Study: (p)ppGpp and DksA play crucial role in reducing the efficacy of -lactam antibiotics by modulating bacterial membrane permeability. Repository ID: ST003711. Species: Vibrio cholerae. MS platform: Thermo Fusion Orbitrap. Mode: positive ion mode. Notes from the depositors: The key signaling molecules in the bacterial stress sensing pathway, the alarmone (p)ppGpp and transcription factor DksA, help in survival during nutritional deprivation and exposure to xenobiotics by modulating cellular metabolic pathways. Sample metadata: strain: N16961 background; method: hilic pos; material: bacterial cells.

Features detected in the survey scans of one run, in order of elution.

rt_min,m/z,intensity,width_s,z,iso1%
19.78,427.3783,1.9e4,21,-,-
19.78,269.0995,1.1e4,18,-,-
19.78,690.5069,9.6e3,12,-,-
19.78,243.1830,8.9e3,9,-,-
19.78,465.3343,6.8e3,11,-,-
19.78,113.0823,6.4e3,32,-,-
19.81,531.4079,3.2e4,18,1,28
19.81,462.3613,1.7e4,21,-,-
19.81,569.3638,1.5e4,16,-,-
19.81,444.4049,1.4e4,23,-,-
19.81,170.1540,1.1e4,23,-,-
19.81,334.3034,5.8e3,16,-,-
19.84,294.7900,5.5e3,14,-,-
19.84,122.0894,5.5e3,14,-,-
19.87,326.7379,1.8e4,94,-,-
19.87,386.6939,1.2e4,87,-,-
19.87,483.2906,9.6e3,28,-,-
19.87,484.6529,6.4e3,53,-,-
19.87,133.1336,6.1e3,62,-,-
19.90,237.2325,2.3e4,12,-,-
19.90,223.2169,1.7e4,14,-,-
19.90,169.0760,1.1e4,14,-,-
19.90,284.7795,6.9e3,91,-,-
19.90,352.7618,6.8e3,37,-,-
19.93,721.5068,6.4e4,21,1,45
19.93,701.4096,2.9e4,23,1,47
19.93,288.2897,2.6e4,21,1,18
19.93,209.2012,1.6e4,12,-,-
19.93,555.3650,1.4e4,27,-,-
19.93,364.7330,1.0e4,78,-,-
19.93,560.4711,8.2e3,21,-,-
19.96,300.7534,2.0e4,110,-,-
19.96,573.4661,2.0e4,18,-,-
19.96,111.0918,1.6e4,52,-,-
19.96,611.1848,8.8e3,62,-,-
19.96,152.8883,8.4e3,94,-,-
19.96,450.6162,6.8e3,83,-,-
19.96,708.5114,6.5e3,18,-,-
19.99,515.4130,4.1e4,21,1,35
19.99,139.1230,4.0e4,28,-,-
